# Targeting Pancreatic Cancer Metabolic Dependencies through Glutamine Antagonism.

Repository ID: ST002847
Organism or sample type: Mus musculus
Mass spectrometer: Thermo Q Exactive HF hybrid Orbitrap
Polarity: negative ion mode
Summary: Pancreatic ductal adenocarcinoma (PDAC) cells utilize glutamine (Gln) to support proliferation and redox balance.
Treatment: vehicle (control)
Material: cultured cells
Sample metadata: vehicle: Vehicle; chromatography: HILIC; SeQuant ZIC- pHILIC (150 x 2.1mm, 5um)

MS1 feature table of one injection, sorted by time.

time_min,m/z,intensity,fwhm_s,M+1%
7.60,78.0276,6.6e4,19,-
7.60,78.0411,4.8e4,8,-
7.63,478.1598,1.9e5,24,16
7.63,78.0279,8.0e4,12,-
7.63,78.0510,7.6e4,8,-
7.63,157.0120,3.4e4,25,-
7.63,537.1588,3.0e4,18,-
7.63,305.0284,2.8e4,27,-
7.65,557.1341,1.7e5,15,19
7.65,135.0010,1.5e5,7,-
7.65,132.0554,5.7e4,9,-
7.65,145.0503,3.6e4,12,-
7.65,215.0550,3.4e4,33,-
7.65,803.2315,3.2e4,12,-
7.65,78.0613,3.1e4,11,-
7.65,270.0796,3.1e4,8,-
7.65,121.0507,2.6e4,9,-
7.67,418.0970,7.1e4,23,-
7.67,78.0500,6.5e4,7,-
7.67,78.0388,5.8e4,7,-
7.67,121.9463,3.2e4,16,-
7.67,78.0376,2.8e4,12,-
7.67,78.0438,2.8e4,12,-
7.67,78.0158,2.8e4,9,-
7.67,165.9782,2.7e4,16,-
7.69,121.9589,7.6e4,11,-
7.69,78.0622,3.9e4,9,-
7.69,169.0973,3.7e4,10,-
7.69,479.1626,3.4e4,23,-
7.72,536.1561,1.2e5,16,-
7.72,166.0150,7.4e4,21,-
7.72,94.9628,7.3e4,30,-
7.72,94.9965,6.4e4,14,-
7.72,487.7423,5.8e4,17,-
7.72,78.0391,5.8e4,7,-
7.72,136.0269,5.4e4,16,-
7.72,121.9345,5.0e4,8,-
7.72,137.1331,4.8e4,16,-
7.72,157.1220,4.8e4,34,-
7.72,78.0519,4.7e4,14,-
